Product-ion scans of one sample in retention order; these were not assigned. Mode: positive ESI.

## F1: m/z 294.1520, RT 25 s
277.140	1
276.141	7
258.132	2
247.089	7
230.136	2
161.063	6
160.058	100
134.043	1
132.063	34
114.052	4

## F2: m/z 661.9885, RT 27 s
659.983	100
624.902	9
624.782	5
622.069	15
622.018	12
604.816	10
604.750	6
591.534	12
580.971	15
533.086	17
527.120	12
512.108	9
475.997	7
471.954	9
464.727	7
460.963	6
459.818	7
402.974	10
381.031	11
375.011	12
370.049	7
364.926	7
354.030	6
316.124	6
316.079	14
315.079	17
286.082	8
248.917	13
203.047	9
176.070	8
96.919	13

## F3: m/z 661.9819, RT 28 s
661.987	11
659.987	100
659.866	6
622.012	24
572.838	7
551.103	7
544.941	9
536.072	7
515.980	8
508.779	9
490.669	8
479.947	8
478.996	12
433.980	9
411.880	7
393.967	10
374.852	12
368.997	19
315.078	8
268.860	6
214.973	13
203.045	17
136.050	12

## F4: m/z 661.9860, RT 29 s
661.979	24
659.982	100
618.049	9
617.993	6
596.045	6
570.004	6
545.023	8
527.751	10
500.755	10
488.048	9
478.997	12
381.996	6
376.816	7
372.904	6
369.923	8
316.078	8
315.069	7
169.091	9
133.987	10
80.947	10

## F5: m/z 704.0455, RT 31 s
677.987	7
656.860	10
645.020	25
644.007	100
618.831	10
612.884	6
521.991	7
470.921	8
467.775	15
446.747	9
432.905	10
395.988	6
346.874	10
277.139	12
112.893	9
84.078	7

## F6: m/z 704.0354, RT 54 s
697.903	3
648.672	2
646.006	4
645.008	13
644.008	100
643.807	2
643.550	2
602.013	2
582.997	2
522.732	2
519.793	2
494.770	2
490.827	2

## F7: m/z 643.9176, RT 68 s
640.997	86
603.024	44
552.024	100
398.814	50
336.971	67
323.909	89
288.991	83

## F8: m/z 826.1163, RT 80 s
822.992	5
791.982	8
790.977	11
748.019	11
706.950	8
687.246	9
659.966	10
644.001	12
634.874	5
629.672	8
623.084	7
622.030	100
569.871	7
540.012	8
479.988	6
459.067	6
402.990	7
381.056	11
269.933	14
249.051	8
206.102	16
205.094	38
203.056	7
188.072	48

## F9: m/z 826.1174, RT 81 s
823.003	5
769.106	6
748.934	8
737.379	9
714.610	7
700.395	9
684.943	5
680.789	9
644.024	12
623.027	18
622.981	7
622.030	100
561.083	9
413.981	7
406.928	9
225.926	5
207.106	9
206.096	10
205.097	46
188.069	34
126.027	10

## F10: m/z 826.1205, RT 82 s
810.891	5
784.778	5
777.803	6
725.237	4
722.812	5
720.033	7
712.956	4
708.434	5
705.824	4
683.439	9
645.052	7
644.010	19
624.031	9
623.034	10
622.028	100
621.956	6
618.728	4
595.775	4
566.929	7
551.002	5
540.007	4
533.074	5
508.096	9
434.893	4
399.078	4
249.059	10
209.076	11
208.961	6
207.106	8
205.095	61
205.059	4
191.013	6
189.069	8
188.068	17
144.079	6

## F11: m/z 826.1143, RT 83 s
801.923	4
785.950	6
772.507	5
767.099	5
750.884	5
719.248	5
716.895	5
705.993	4
623.028	11
622.732	11
622.028	100
621.949	5
610.782	7
523.085	5
461.027	8
455.984	5
395.049	4
330.997	5
311.019	6
289.933	4
249.054	8
227.021	4
205.096	32
189.076	8
188.068	22
146.064	9
108.042	9

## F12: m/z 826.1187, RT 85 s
767.909	5
739.342	8
734.912	4
733.058	4
704.889	6
686.987	6
680.907	5
679.135	6
632.035	6
624.008	5
623.027	11
622.928	7
622.032	100
601.236	6
600.847	7
600.070	6
585.005	4
558.026	5
540.007	5
522.883	7
487.802	6
486.927	4
477.980	7
470.123	5
462.984	4
446.171	4
289.939	5
249.008	6
212.908	6
207.098	5
206.084	7
205.098	44
189.072	9
188.079	13
145.084	4
142.054	6

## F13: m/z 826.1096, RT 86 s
773.853	6
768.193	3
767.423	4
761.984	6
749.082	7
734.795	3
715.550	5
706.417	5
644.007	4
626.566	4
623.035	11
622.031	100
621.911	4
558.021	4
557.345	3
430.963	3
414.957	5
374.945	6
249.055	7
206.089	5
205.091	23
189.068	4
188.072	4

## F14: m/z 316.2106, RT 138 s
316.212	100
291.008	7
192.024	7
123.111	5
102.089	18

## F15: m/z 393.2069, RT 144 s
393.207	100
391.288	6
374.075	8
336.897	6
330.937	6
304.813	5
279.058	12
194.930	6

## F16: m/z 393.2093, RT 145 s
393.207	100
372.920	6
370.011	9
365.038	7
358.015	7
337.095	8
330.725	9
316.782	5
308.985	4
195.069	11
193.944	7
189.116	9

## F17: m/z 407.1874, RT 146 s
407.185	100
402.008	6
382.988	3
375.256	4
374.900	4
367.217	11
350.176	3
349.195	8
348.907	4
347.019	5
346.874	5
317.128	4
310.923	4
289.209	6
288.202	13
286.922	7
263.918	3
223.134	6
195.132	6
185.947	5
158.089	7
97.878	7
86.095	12
80.946	4

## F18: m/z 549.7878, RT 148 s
549.787	100
542.336	5
541.275	4
540.805	5
537.525	5
439.169	2
427.245	3
392.943	3
386.935	4
378.164	4
375.144	3
345.000	3
339.123	3
325.164	5
324.139	11
324.114	3
315.997	3
307.115	6
306.124	3
296.157	11
293.007	4
289.104	3
288.199	3
285.141	3
279.118	3
271.173	4
254.164	3
253.091	4
239.083	4
228.152	3
165.076	4
160.106	4
159.093	3
138.067	3
110.071	23
82.944	3

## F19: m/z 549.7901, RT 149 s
549.790	100
548.109	4
541.286	7
527.229	7
523.054	7
510.849	5
481.248	9
477.905	5
467.125	7
462.002	10
454.471	7
449.513	6
443.133	6
436.970	10
399.966	10
399.209	8
384.261	7
376.928	6
352.968	4
348.973	6
333.006	6
332.282	6
324.152	16
314.983	8
299.201	6
296.148	12
267.112	5
246.106	6
240.916	7
201.123	5
195.085	7
129.099	7
116.066	6
111.074	8
110.067	11
95.060	4

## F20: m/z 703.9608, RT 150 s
687.899	4
664.011	5
646.441	3
646.037	5
645.024	24
644.008	100
641.403	3
640.868	3
635.318	4
627.331	6
609.000	7
607.990	6
607.667	5
605.014	4
574.690	3
568.801	4
538.770	5
517.268	4
476.823	11
462.267	3
454.843	4
411.251	5
402.890	3
396.184	4
341.183	4
340.201	3
318.228	4
315.164	5
274.099	4
257.089	5
256.081	4
226.952	4
225.119	4
186.076	5
174.126	2
167.032	5

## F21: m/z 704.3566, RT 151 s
701.884	4
663.875	6
645.013	36
644.009	100
604.989	5
586.954	5
582.010	7
579.997	6
564.871	4
554.296	5
541.963	7
536.844	3
532.797	4
455.762	9
412.212	7
360.937	9
358.840	6
351.202	6
316.982	5
300.194	6
275.097	6
274.091	19
257.147	8
254.121	3
229.131	9
226.063	6
212.149	5
201.116	4
183.106	9
173.129	16
167.054	9
126.050	17
80.943	9

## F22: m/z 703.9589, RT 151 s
686.331	5
667.356	6
660.704	6
659.045	5
646.848	8
645.017	15
644.975	4
644.012	100
643.918	4
621.306	8
620.786	6
619.839	7
612.792	8
608.471	4
608.345	8
607.646	8
582.741	5
557.297	9
548.004	5
537.060	4
526.864	4
520.282	7
503.594	9
471.861	7
465.235	7
454.137	8
395.206	7
372.944	7
314.989	7
275.102	16
274.100	9
226.161	4
167.034	5

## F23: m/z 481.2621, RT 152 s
481.260	100
464.996	10
436.859	9
424.049	10
416.944	9
410.990	6
395.216	10
380.891	12
359.688	5
354.069	8
345.031	7
332.884	8
328.210	13
326.907	8
308.911	11
306.821	8
298.905	11
294.954	11
272.002	12
236.944	12
232.982	10
215.059	13
137.002	15
135.003	9
90.976	12

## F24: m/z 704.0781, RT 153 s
667.394	5
650.837	6
646.018	13
645.015	23
644.108	3
644.010	100
643.916	5
608.906	4
608.330	5
602.026	5
592.826	4
584.908	5
564.904	4
561.193	3
542.885	4
528.831	4
509.932	5
509.013	3
495.782	2
476.845	2
465.238	4
450.833	4
446.909	4
444.981	4
368.945	2
274.098	5
248.012	3
226.150	3
186.075	4
138.053	8
136.002	5
134.999	3
83.022	5

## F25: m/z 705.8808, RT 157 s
705.884	11
703.909	6
693.340	7
656.837	4
654.365	9
646.135	5
646.020	7
645.009	13
644.761	7
644.011	100
643.929	5
633.688	5
629.972	9
625.744	12
620.967	8
602.945	5
602.012	5
590.886	7
567.994	9
552.975	6
541.981	8
526.811	4
519.766	12
510.923	8
491.272	8
420.861	7
392.829	6
384.235	5
379.997	4
372.922	7
370.932	9
347.003	8
332.908	7
274.090	6
193.082	10
153.162	7

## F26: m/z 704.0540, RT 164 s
702.391	2
701.390	13
657.369	3
646.024	5
645.307	4
645.016	16
644.944	4
644.081	3
644.014	100
643.950	4
643.896	2
636.825	4
598.860	3
596.777	3
586.797	3
524.873	4
500.928	2
473.079	2
468.983	4
464.897	3
454.016	4
450.987	3
427.127	3
394.941	2
386.804	4
382.954	3
382.829	3

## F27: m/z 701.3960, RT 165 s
701.395	14
684.738	4
651.351	3
646.978	5
645.017	10
644.008	100
643.941	3
643.858	3
639.253	4
606.947	3
598.655	3
596.824	7
595.896	5
543.106	3
526.997	3
525.930	3
516.145	5
506.889	3
484.937	5
481.801	7
461.834	3
417.831	4
364.960	4
344.708	7
320.915	6
257.981	5
216.921	4

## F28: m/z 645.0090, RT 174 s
644.999	100
605.041	36
604.732	39
602.971	38
602.027	35
592.941	36
586.844	32
567.114	46
543.182	29
542.684	39
521.819	27
508.783	37
502.097	32
501.006	31
500.289	19
487.872	39
480.871	42
278.913	23
251.089	35
226.950	21
197.947	31
168.858	46
134.998	38

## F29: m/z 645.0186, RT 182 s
645.019	100
631.157	28
627.272	23
614.757	33
606.799	35
601.005	25
567.045	53
566.222	24
527.002	52
513.943	56
491.964	25
485.019	35
480.795	61
475.965	35
461.115	25
452.855	23
448.832	52
445.103	47
444.088	35
431.296	37
420.813	20
419.098	35
412.799	37
357.024	41
352.150	42
334.884	39
278.960	28
258.838	38
218.912	48

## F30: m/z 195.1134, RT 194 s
195.113	100
193.149	12
159.018	10
139.041	15
99.985	12

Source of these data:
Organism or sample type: Homo sapiens
Acquired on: maXis
Study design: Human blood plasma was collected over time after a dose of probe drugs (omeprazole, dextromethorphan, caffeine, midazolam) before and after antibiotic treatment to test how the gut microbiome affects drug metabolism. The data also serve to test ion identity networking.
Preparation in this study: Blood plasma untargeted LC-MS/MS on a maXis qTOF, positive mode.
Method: LC-MS/MS positive mode maXis
Material: blood plasma
Time: 000 min after dosing
Clinical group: before antibiotics
Treatment: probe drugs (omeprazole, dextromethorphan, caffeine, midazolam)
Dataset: INN - Drug Metabolism Blood
